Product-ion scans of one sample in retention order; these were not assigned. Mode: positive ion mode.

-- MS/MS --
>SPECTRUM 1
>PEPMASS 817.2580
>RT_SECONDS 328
ProductMz | intensity
817.2579 | 999
730.5392 | 133
59.0633 | 125
184.0722 | 10
814.6407 | 7

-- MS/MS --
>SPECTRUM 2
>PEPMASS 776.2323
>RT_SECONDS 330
ProductMz | intensity
776.2328 | 999
371.1025 | 622
355.0715 | 536
445.1216 | 344
429.0898 | 325
281.0523 | 256
741.1965 | 252
503.1093 | 236
341.0194 | 214
717.4476 | 101
297.0835 | 100
223.0642 | 97
593.4552 | 92
266.9998 | 92

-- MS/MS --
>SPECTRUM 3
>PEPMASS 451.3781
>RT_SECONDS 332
ProductMz | intensity
451.3802 | 999
409.3329 | 318
352.3597 | 239
177.0900 | 120
391.3230 | 115
165.0920 | 112
151.0758 | 76
293.2120 | 71
373.3091 | 69
321.2460 | 55
279.1960 | 55
307.2252 | 54
265.1797 | 46
191.1075 | 44

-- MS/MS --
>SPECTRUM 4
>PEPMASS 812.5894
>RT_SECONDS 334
ProductMz | intensity
754.5381 | 999
184.0737 | 149
627.5269 | 107
752.5244 | 55
794.6056 | 49
626.5211 | 38

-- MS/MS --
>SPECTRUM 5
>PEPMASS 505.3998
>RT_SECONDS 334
ProductMz | intensity
505.3967 | 999
59.0626 | 200
445.3766 | 118
487.3907 | 78
167.0707 | 30
179.0645 | 27
165.0939 | 26
151.0817 | 25
193.1194 | 7

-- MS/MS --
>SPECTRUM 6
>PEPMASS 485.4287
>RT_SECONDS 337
ProductMz | intensity
485.4305 | 999
59.0633 | 323
450.4491 | 42
468.4623 | 26
59.0888 | 19
256.2564 | 19
427.3344 | 18
398.1968 | 18
102.1281 | 15
100.1085 | 15
172.9766 | 8

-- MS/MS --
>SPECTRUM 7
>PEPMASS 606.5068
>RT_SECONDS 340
ProductMz | intensity
489.3906 | 999
429.3726 | 336
606.5072 | 134
405.3712 | 41
177.0915 | 31
191.1430 | 29

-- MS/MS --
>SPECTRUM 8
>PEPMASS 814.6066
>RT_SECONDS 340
ProductMz | intensity
756.5532 | 999
814.6041 | 225
184.0731 | 116

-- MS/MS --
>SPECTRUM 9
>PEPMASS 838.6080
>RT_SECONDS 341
ProductMz | intensity
780.5530 | 999
838.6069 | 265
184.0727 | 107
578.5203 | 30

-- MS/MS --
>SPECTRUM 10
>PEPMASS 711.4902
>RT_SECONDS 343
ProductMz | intensity
711.4883 | 999
652.4703 | 173
652.5240 | 121
570.4590 | 65
528.5032 | 62
59.0616 | 49
528.4781 | 47
527.5212 | 47
185.0740 | 18

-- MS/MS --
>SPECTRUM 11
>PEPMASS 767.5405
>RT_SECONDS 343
ProductMz | intensity
767.5415 | 999
756.5482 | 230
184.0728 | 107
626.5272 | 98
726.5630 | 45
719.4487 | 44
757.5510 | 39
725.5544 | 38
595.4795 | 33
584.4894 | 31
725.5688 | 30
340.2904 | 23
708.4696 | 23
719.4777 | 17

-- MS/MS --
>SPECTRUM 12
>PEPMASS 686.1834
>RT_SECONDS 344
ProductMz | intensity
686.1807 | 999
371.0994 | 579
355.0683 | 572
668.5524 | 148
281.0538 | 130
184.0715 | 114
266.9996 | 101
429.0932 | 92
341.0223 | 86
223.0647 | 63
488.4744 | 55
250.2579 | 53
445.1149 | 46
506.5374 | 28

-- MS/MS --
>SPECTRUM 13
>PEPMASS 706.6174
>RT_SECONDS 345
ProductMz | intensity
184.0735 | 999
185.0765 | 501
186.0780 | 421
187.0806 | 63
688.5745 | 61
125.0001 | 26
704.3275 | 24

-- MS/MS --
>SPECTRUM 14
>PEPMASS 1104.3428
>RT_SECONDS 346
ProductMz | intensity
703.5746 | 999
725.5552 | 883
1104.3296 | 488
802.5386 | 170
184.0727 | 102
666.4734 | 102
780.5519 | 94
542.4819 | 53
726.5671 | 53
726.5402 | 51
704.5809 | 31
727.5721 | 29
704.5597 | 26
803.5387 | 24

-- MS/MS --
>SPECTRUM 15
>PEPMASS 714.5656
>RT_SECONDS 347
ProductMz | intensity
703.5748 | 999
666.4838 | 349
184.0725 | 332
573.4875 | 229
542.4911 | 203
704.5766 | 89
667.4919 | 26

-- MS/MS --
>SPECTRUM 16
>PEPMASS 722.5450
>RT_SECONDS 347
ProductMz | intensity
722.5487 | 999
520.5093 | 76
502.4979 | 69
693.0104 | 64
682.4476 | 26
462.7963 | 16
184.0745 | 12
652.4385 | 9
280.2633 | 9
693.5243 | 7
521.5087 | 7
656.4353 | 6
693.5015 | 6

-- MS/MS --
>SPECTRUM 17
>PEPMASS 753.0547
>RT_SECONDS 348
ProductMz | intensity
725.5602 | 999
703.5797 | 689
184.0736 | 547
753.0458 | 314
666.4803 | 279
542.4926 | 142
704.5770 | 105
705.5788 | 104
619.4767 | 77
619.4515 | 58
743.4820 | 57
743.4454 | 55
723.0565 | 44
706.5637 | 39

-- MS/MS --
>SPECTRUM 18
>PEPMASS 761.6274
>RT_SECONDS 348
ProductMz | intensity
703.5745 | 999
761.6234 | 263
184.0729 | 244

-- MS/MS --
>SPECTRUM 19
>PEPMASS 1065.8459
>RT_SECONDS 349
ProductMz | intensity
703.5763 | 999
725.5571 | 649
1065.8490 | 411
184.0718 | 131
782.5707 | 56
726.5503 | 50
666.4933 | 47
666.4744 | 43
542.4854 | 25
1062.4313 | 24

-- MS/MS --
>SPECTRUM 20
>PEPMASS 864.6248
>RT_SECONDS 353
ProductMz | intensity
806.5692 | 999
864.6195 | 316
604.5367 | 105
184.0732 | 97

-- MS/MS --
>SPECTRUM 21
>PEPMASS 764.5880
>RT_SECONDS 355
ProductMz | intensity
623.5042 | 999
706.5407 | 306
184.0735 | 265
337.2743 | 81

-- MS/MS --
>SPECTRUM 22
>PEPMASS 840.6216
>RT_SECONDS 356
ProductMz | intensity
782.5704 | 999
184.0733 | 129

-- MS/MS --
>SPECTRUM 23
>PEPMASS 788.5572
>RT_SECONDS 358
ProductMz | intensity
788.5570 | 999
603.5352 | 332
730.5935 | 218
184.0735 | 95
647.5057 | 47
729.4842 | 18
599.5081 | 17
605.5161 | 16
729.5952 | 14
729.5134 | 8
185.0751 | 8
786.0457 | 8
745.4728 | 7

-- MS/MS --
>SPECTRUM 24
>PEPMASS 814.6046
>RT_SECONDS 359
ProductMz | intensity
629.5413 | 999
756.5523 | 582
184.0732 | 316
628.5381 | 165
627.5372 | 130
673.5169 | 120
754.5334 | 61
342.3116 | 50
341.3065 | 36
343.3088 | 27
631.5198 | 26

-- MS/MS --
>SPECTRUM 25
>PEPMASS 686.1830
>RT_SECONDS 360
ProductMz | intensity
355.0709 | 999
371.1022 | 916
686.1821 | 818
281.0519 | 242
267.0002 | 146
429.0890 | 121
223.0640 | 111
297.0829 | 94
373.0813 | 54
207.0318 | 47
669.1549 | 38
341.0192 | 35

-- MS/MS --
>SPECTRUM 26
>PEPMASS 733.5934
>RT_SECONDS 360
ProductMz | intensity
184.0732 | 999
185.0763 | 433
731.2176 | 92
125.0002 | 60
86.0978 | 24

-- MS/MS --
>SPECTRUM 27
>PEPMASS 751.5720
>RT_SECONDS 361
ProductMz | intensity
751.5669 | 999
692.4987 | 157
568.5059 | 115
478.3274 | 11
610.5201 | 9
566.5156 | 6
549.4949 | 6

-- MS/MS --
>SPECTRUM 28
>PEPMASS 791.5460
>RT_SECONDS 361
ProductMz | intensity
733.5594 | 999
184.0730 | 180
732.5515 | 102
754.5314 | 89
650.5201 | 85
369.3502 | 49
370.3552 | 44
404.3881 | 26
695.4528 | 25

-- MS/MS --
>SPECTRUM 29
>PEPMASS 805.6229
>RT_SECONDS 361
ProductMz | intensity
805.6202 | 999
184.0734 | 263
782.5699 | 46
746.4849 | 41
622.4979 | 28
732.5509 | 18
622.4791 | 14
600.5134 | 10
769.4707 | 8
745.4822 | 7
784.6029 | 6
645.5005 | 6
124.9965 | 5

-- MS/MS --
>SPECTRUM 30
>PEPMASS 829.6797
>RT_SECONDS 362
ProductMz | intensity
770.4819 | 999
646.4905 | 831
645.4841 | 118
769.4844 | 83
624.5073 | 81
829.6712 | 54
184.0737 | 47
146.9825 | 35
771.5785 | 32

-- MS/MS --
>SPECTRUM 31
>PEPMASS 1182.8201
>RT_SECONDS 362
ProductMz | intensity
828.5577 | 999
754.5386 | 726
806.5671 | 666
751.5754 | 446
1182.8170 | 437
829.5560 | 400
752.5810 | 362
730.5739 | 330
732.5458 | 297
830.5441 | 293
645.4803 | 258
770.4785 | 254
184.0717 | 244
828.5193 | 219

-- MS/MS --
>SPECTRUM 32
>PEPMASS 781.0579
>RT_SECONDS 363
ProductMz | intensity
184.0726 | 999
754.5395 | 721
732.5517 | 710
755.5419 | 620
781.0519 | 593
733.5568 | 516
695.4633 | 134
696.4634 | 83
769.4938 | 83
646.4935 | 82
185.0754 | 80
770.4756 | 79
645.4778 | 77
769.4587 | 75

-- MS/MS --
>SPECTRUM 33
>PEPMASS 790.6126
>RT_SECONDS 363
ProductMz | intensity
732.5532 | 999
184.0731 | 505
649.5221 | 157
605.5417 | 100
756.5466 | 38
757.5598 | 35
758.5705 | 35
604.5376 | 31
369.3512 | 30

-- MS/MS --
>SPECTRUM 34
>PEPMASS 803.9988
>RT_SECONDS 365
ProductMz | intensity
783.5740 | 999
782.5694 | 851
184.0741 | 728
784.5765 | 618
745.4808 | 476
621.4874 | 433
185.0784 | 83
758.5659 | 67
801.9830 | 58
146.9826 | 31

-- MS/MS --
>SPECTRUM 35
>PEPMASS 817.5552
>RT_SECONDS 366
ProductMz | intensity
759.5746 | 999
184.0732 | 236
806.5677 | 119
758.5712 | 76
628.5355 | 30
809.5820 | 29
185.0777 | 28
717.6068 | 26
807.5664 | 24
758.4829 | 24
804.5410 | 21
808.5844 | 21
645.4820 | 20

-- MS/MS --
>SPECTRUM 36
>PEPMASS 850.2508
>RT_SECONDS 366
ProductMz | intensity
850.2488 | 999
355.0695 | 766
371.1012 | 603
445.1197 | 379
429.0878 | 315
815.2134 | 308
341.0175 | 215
281.0512 | 202
503.1077 | 123
266.9985 | 93
297.0821 | 77
519.1379 | 75
223.0632 | 71
577.1254 | 62

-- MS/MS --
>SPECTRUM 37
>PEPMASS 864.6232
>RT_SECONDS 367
ProductMz | intensity
806.5715 | 999
864.6263 | 222
540.5319 | 112
184.0735 | 100
526.3327 | 39
478.3254 | 36
846.6070 | 36
604.5325 | 30
679.5669 | 28
522.5273 | 27
782.5502 | 26

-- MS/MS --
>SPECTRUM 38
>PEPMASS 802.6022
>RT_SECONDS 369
ProductMz | intensity
184.0734 | 999
782.5753 | 776
496.3322 | 130
627.5243 | 126
526.3124 | 96
599.5143 | 86
758.5704 | 83
527.3231 | 81
603.5453 | 74
478.3195 | 69
479.3356 | 66
674.4067 | 65
526.3450 | 54
552.3348 | 47

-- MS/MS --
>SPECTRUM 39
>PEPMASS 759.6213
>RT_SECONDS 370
ProductMz | intensity
184.0726 | 999
185.0749 | 404
757.1505 | 193
125.0000 | 116
184.9618 | 60
184.8568 | 53
86.0981 | 49
497.3434 | 45
496.3398 | 32
576.5054 | 29
503.3304 | 23
166.0629 | 21

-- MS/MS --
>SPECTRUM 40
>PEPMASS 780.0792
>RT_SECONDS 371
ProductMz | intensity
759.5706 | 999
758.5694 | 644
760.5730 | 547
184.0729 | 479
721.4778 | 190
597.4860 | 152
185.0762 | 60
575.4993 | 36

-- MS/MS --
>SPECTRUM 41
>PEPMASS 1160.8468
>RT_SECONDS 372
ProductMz | intensity
780.5509 | 999
1160.8351 | 849
758.5658 | 822
781.5533 | 554
804.5469 | 529
782.5646 | 491
759.5660 | 386
805.5505 | 294
783.5732 | 169
184.0719 | 128
721.4684 | 85
745.4746 | 54
597.4896 | 43
746.4855 | 30

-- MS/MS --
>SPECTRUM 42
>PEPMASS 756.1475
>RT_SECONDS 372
ProductMz | intensity
184.0724 | 999
185.0721 | 83
166.0618 | 36
125.0051 | 28
185.0813 | 23

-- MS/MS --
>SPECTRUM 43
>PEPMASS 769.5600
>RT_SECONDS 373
ProductMz | intensity
758.5688 | 999
184.0728 | 286
721.4744 | 161
759.5695 | 114
597.4864 | 110
760.5817 | 27
575.5093 | 24
761.5844 | 22
762.5851 | 21
185.0762 | 21

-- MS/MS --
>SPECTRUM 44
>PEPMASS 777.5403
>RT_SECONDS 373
ProductMz | intensity
777.5425 | 999
502.3248 | 110
478.3284 | 87
575.5089 | 53
649.4235 | 36
758.5773 | 34
184.0739 | 22
664.2679 | 18
640.2762 | 18
759.5630 | 13
576.5089 | 12
637.4379 | 12
649.9260 | 12
737.4355 | 11

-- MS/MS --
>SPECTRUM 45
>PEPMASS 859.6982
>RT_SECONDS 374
ProductMz | intensity
758.5681 | 999
184.0727 | 499
759.5720 | 117
760.5725 | 115
185.0757 | 54

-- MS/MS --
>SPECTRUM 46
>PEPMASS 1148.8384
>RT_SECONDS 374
ProductMz | intensity
758.5658 | 999
780.5502 | 827
1148.8381 | 458
781.5497 | 443
759.5721 | 297
184.0701 | 85
721.4688 | 43
782.5703 | 37
722.4698 | 25
722.4934 | 25
597.5073 | 22

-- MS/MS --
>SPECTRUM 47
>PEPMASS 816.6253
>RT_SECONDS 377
ProductMz | intensity
758.5680 | 999
184.0734 | 301
808.5848 | 158
631.5580 | 34

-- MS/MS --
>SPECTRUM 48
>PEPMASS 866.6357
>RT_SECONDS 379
ProductMz | intensity
808.5823 | 999
866.6334 | 304
184.0735 | 108
606.5544 | 48

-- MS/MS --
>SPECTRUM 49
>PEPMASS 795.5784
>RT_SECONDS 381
ProductMz | intensity
784.5840 | 999
795.5773 | 776
184.0736 | 215
747.4905 | 127
785.5834 | 125
623.4977 | 105
786.5910 | 36
654.5470 | 35
787.5911 | 33
626.5262 | 28
601.5242 | 26

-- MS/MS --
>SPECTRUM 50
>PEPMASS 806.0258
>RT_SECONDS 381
ProductMz | intensity
785.5790 | 999
184.0730 | 611
784.5826 | 544
786.5941 | 400
747.4901 | 373
623.4962 | 283
185.0735 | 68
601.5208 | 66
622.4924 | 62
146.9794 | 22
522.3623 | 22

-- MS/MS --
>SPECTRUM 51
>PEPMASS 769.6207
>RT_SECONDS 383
ProductMz | intensity
580.5369 | 999
579.5339 | 120
752.5510 | 90
184.0728 | 20
628.5285 | 20

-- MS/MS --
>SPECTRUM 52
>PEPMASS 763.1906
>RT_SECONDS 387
ProductMz | intensity
753.5841 | 999
763.2001 | 993
184.0728 | 747
731.6025 | 738
742.5653 | 210
373.1004 | 166
611.4926 | 142
371.1027 | 136
357.0647 | 132
570.5093 | 131
694.5254 | 131
622.5299 | 121
732.5980 | 115
372.1063 | 114

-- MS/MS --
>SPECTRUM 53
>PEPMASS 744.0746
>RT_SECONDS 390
ProductMz | intensity
184.0737 | 999
185.0765 | 171
602.5220 | 80
734.5677 | 59
735.5787 | 54
603.5261 | 51
125.0002 | 40
736.5751 | 31
503.3328 | 26
186.0781 | 24

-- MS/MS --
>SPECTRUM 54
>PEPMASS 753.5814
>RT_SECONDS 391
ProductMz | intensity
753.5861 | 999
694.5140 | 249
570.5186 | 152
580.5348 | 35
742.5717 | 15
478.3245 | 11
734.5677 | 8
184.0731 | 7
548.5417 | 6
530.5260 | 6

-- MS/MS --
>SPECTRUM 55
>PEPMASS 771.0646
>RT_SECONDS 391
ProductMz | intensity
184.0730 | 999
185.0765 | 278
771.0600 | 174
186.0768 | 111
734.5684 | 38
756.5480 | 37
124.9994 | 35
757.5489 | 34
768.1299 | 21

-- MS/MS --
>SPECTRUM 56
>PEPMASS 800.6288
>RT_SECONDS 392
ProductMz | intensity
742.5720 | 999
184.0733 | 297
768.5878 | 55
773.5876 | 45
772.5832 | 45
790.5677 | 35
185.0768 | 29

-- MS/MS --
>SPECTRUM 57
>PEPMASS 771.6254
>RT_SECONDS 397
ProductMz | intensity
760.5844 | 999
184.0735 | 674
723.4941 | 144
761.5877 | 120
599.4997 | 100
185.0764 | 93
577.5206 | 35
762.5883 | 26
763.5907 | 23
186.0787 | 22
504.3456 | 21

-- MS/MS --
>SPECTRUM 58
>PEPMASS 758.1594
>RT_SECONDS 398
ProductMz | intensity
184.0732 | 999
185.0765 | 56
125.0004 | 26
740.6129 | 20

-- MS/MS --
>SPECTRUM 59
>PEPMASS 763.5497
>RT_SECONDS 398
ProductMz | intensity
184.0735 | 999
185.0766 | 501
186.0779 | 379
187.0809 | 54
761.1595 | 46
124.9990 | 36

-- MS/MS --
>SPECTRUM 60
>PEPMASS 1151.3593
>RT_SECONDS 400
ProductMz | intensity
782.5611 | 999
760.5831 | 890
1151.3567 | 426
761.5874 | 77
184.0733 | 69
783.5640 | 57
723.4838 | 55
783.5912 | 30
599.5039 | 21

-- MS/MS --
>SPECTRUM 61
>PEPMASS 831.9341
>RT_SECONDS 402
ProductMz | intensity
184.0728 | 999
744.5828 | 399
786.5962 | 387
811.5822 | 380
810.5872 | 338
811.6164 | 247
812.6052 | 185
185.0778 | 169
748.5900 | 168
810.6131 | 156
773.5925 | 152
506.3583 | 130
810.6320 | 117
186.0766 | 92

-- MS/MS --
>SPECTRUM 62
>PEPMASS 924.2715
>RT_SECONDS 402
ProductMz | intensity
924.2687 | 999
371.1017 | 303
355.0706 | 300
429.0891 | 266
445.1203 | 193
889.2327 | 175
341.0185 | 96
281.0519 | 73
519.1391 | 38
503.1078 | 38
266.9991 | 32
223.0633 | 26
297.0828 | 25
651.1437 | 20

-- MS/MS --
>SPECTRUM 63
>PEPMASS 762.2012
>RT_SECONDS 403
ProductMz | intensity
184.0731 | 999
762.1950 | 847
185.0763 | 257
371.1003 | 191
373.0994 | 190
355.0708 | 171
357.0678 | 158
372.1030 | 113
356.0728 | 87
186.0780 | 79
385.2738 | 77
281.0520 | 52
431.0899 | 40
378.2755 | 39

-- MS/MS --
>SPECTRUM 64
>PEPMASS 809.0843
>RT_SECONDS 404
ProductMz | intensity
184.0722 | 999
786.5996 | 323
749.5060 | 208
625.5168 | 168
750.5075 | 158
788.6013 | 124
603.5348 | 100
626.5203 | 96
789.6116 | 84
787.6214 | 62
787.5928 | 51
809.0880 | 36
773.4975 | 33
146.9812 | 30

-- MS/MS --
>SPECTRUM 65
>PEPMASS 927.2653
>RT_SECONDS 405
ProductMz | intensity
927.2627 | 999
811.6040 | 198
372.1000 | 111
430.0904 | 90
356.0697 | 73
355.0773 | 72
810.5800 | 66
373.0983 | 65
357.0606 | 64
892.2273 | 59
371.0944 | 52
447.1244 | 48
341.0200 | 47
431.0932 | 45

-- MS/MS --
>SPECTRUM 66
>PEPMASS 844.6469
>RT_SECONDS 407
ProductMz | intensity
786.5997 | 999
844.6389 | 327
184.0739 | 132

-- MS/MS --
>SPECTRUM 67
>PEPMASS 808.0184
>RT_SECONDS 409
ProductMz | intensity
787.5989 | 999
786.5994 | 766
184.0718 | 572
788.6058 | 414
749.5051 | 196
625.5203 | 155
185.0758 | 52
603.5417 | 29

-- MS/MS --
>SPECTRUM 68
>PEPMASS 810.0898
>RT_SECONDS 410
ProductMz | intensity
184.0734 | 999
808.0137 | 30
808.5795 | 29
125.0001 | 28
786.5988 | 25
787.5972 | 20
750.5128 | 20

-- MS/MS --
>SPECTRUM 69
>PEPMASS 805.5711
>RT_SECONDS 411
ProductMz | intensity
805.5724 | 999
184.0727 | 99
502.3284 | 86
506.3600 | 74
663.4320 | 39
786.6004 | 37
603.5342 | 35
718.5765 | 31
185.0748 | 24
746.5192 | 23
765.4750 | 17
665.4551 | 12
664.2665 | 9
787.6705 | 8

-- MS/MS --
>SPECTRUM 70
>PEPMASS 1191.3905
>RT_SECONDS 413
ProductMz | intensity
1191.3788 | 999
786.6010 | 694
808.5800 | 561
809.5867 | 542
787.6006 | 419
810.5894 | 310
788.6067 | 122
184.0727 | 75
774.6047 | 34
750.5083 | 28
760.5969 | 25
811.5970 | 24
775.6054 | 18
782.5516 | 18

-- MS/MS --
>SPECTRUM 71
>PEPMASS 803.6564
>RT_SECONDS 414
ProductMz | intensity
803.6548 | 999
745.5915 | 472
184.0733 | 244
744.5916 | 33
413.2665 | 17
185.0770 | 15
743.5721 | 15
785.6490 | 14
774.5984 | 11
437.3121 | 10

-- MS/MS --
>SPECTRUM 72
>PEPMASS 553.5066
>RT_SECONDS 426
ProductMz | intensity
535.5269 | 999
265.2722 | 735
264.2689 | 699
517.5175 | 300
283.2833 | 158
282.2799 | 143
253.2726 | 103
252.2691 | 100
505.5175 | 91
270.2789 | 24
271.2814 | 23

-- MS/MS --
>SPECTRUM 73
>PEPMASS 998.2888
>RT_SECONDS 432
ProductMz | intensity
998.2861 | 999
371.1014 | 187
355.0697 | 155
429.0883 | 135
445.1186 | 127
963.2464 | 115
503.1074 | 65
281.0509 | 52
341.0179 | 46
519.1408 | 24
266.9989 | 16
297.0819 | 12
415.0374 | 11
223.0645 | 11

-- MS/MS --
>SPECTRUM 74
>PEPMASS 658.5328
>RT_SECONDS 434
ProductMz | intensity
658.5397 | 999
339.2899 | 401
641.5141 | 349
337.2741 | 328
623.5030 | 327
359.2614 | 65
361.2739 | 58
287.2385 | 40
285.2186 | 39
267.2114 | 32
203.1814 | 27
269.2239 | 27
201.1612 | 24
245.2238 | 14

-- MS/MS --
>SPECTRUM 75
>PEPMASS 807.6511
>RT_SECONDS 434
ProductMz | intensity
748.5626 | 999
624.5696 | 557
579.5347 | 184
720.5561 | 124
184.0728 | 26

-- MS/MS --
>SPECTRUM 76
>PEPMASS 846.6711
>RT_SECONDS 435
ProductMz | intensity
788.6165 | 999
184.0738 | 120

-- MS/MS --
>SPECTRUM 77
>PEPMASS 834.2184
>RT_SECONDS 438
ProductMz | intensity
834.2196 | 999
371.1012 | 362
355.0701 | 289
445.1199 | 171
429.0878 | 140
281.0512 | 68
341.0178 | 67
775.5789 | 58
223.0634 | 38
266.9987 | 34
651.5868 | 33
297.0815 | 28
774.5774 | 27
650.5848 | 21

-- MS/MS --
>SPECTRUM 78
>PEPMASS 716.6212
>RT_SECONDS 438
ProductMz | intensity
716.6186 | 999
100.1134 | 233
339.2916 | 203
378.2787 | 96
575.5384 | 96
609.2495 | 57
601.5206 | 54
628.5731 | 35
378.2923 | 28
575.5076 | 28
656.4749 | 24
609.2147 | 23
299.2532 | 16
83.0881 | 14

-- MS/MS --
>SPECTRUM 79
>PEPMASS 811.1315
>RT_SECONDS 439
ProductMz | intensity
184.0734 | 999
752.5300 | 59
788.6088 | 59
793.6592 | 52
627.5295 | 48
751.5173 | 44
807.6223 | 31
785.6412 | 31
751.5498 | 27
809.0790 | 25
751.5750 | 24
124.9990 | 22
628.5230 | 20

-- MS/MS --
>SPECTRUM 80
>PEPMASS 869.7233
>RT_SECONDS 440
ProductMz | intensity
811.6639 | 999
869.7117 | 207
184.0724 | 144
811.5976 | 120
810.5618 | 35
782.5602 | 24

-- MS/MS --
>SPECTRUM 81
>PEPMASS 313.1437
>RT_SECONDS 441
ProductMz | intensity
149.0246 | 999
91.0555 | 790
205.0851 | 216
239.0736 | 44
253.2028 | 34
296.1555 | 24

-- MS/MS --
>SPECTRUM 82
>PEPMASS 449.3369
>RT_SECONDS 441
ProductMz | intensity
449.3388 | 999
59.0627 | 650
419.3127 | 411
350.3399 | 105
410.3074 | 49
419.8128 | 47
264.2679 | 38
222.0186 | 24
250.2463 | 22
162.9472 | 19

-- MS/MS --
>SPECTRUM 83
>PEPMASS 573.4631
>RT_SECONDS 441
ProductMz | intensity
573.4567 | 999
59.0638 | 392
543.3224 | 43

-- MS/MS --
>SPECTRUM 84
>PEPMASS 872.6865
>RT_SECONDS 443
ProductMz | intensity
814.6309 | 999
184.0731 | 115

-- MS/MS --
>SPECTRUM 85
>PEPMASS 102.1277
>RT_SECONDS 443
ProductMz | intensity
102.1294 | 999
60.0476 | 419
60.0843 | 294
58.0676 | 49
74.0987 | 39
84.0811 | 13
57.0749 | 12
72.0822 | 9

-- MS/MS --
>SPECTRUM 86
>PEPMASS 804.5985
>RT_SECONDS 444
ProductMz | intensity
184.0729 | 999
746.6082 | 927
663.5743 | 413
361.2770 | 339
444.3233 | 275
387.2887 | 264
413.2699 | 259
414.2673 | 233
795.6313 | 171
745.4734 | 150
185.0764 | 145
418.3164 | 98
773.6363 | 97
745.5994 | 73

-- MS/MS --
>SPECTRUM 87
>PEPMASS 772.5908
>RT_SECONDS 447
ProductMz | intensity
184.0732 | 999
631.5660 | 944

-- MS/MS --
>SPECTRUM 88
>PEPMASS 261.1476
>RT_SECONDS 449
ProductMz | intensity
98.9771 | 999
159.0304 | 453
99.9801 | 321
158.9970 | 291
160.0381 | 287
201.0616 | 218
160.0006 | 195
140.0004 | 167
177.0748 | 137
201.0322 | 109
141.0139 | 91
220.0518 | 76
200.0559 | 73
160.0513 | 65

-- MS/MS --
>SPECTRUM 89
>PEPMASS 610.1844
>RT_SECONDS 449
ProductMz | intensity
355.0713 | 999
610.1848 | 976
281.0524 | 257
221.0854 | 244
267.0004 | 204
400.9869 | 143
415.0387 | 110
575.5031 | 91
577.1269 | 69
489.0558 | 61
371.1018 | 56
147.0657 | 53
339.2913 | 52
311.2594 | 48

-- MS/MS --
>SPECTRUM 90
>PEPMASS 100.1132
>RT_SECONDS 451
ProductMz | intensity
55.0579 | 999
100.1144 | 976
83.0879 | 841
53.0410 | 32
58.0674 | 29

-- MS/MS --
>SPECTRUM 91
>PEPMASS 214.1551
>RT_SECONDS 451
ProductMz | intensity
197.1287 | 999
214.1530 | 883
113.0343 | 348
127.0864 | 343
155.0817 | 262
85.0399 | 156
84.0830 | 71
70.0670 | 61
127.0362 | 44
88.1147 | 37
88.0372 | 27
197.1004 | 27
77.0415 | 26
172.9874 | 26

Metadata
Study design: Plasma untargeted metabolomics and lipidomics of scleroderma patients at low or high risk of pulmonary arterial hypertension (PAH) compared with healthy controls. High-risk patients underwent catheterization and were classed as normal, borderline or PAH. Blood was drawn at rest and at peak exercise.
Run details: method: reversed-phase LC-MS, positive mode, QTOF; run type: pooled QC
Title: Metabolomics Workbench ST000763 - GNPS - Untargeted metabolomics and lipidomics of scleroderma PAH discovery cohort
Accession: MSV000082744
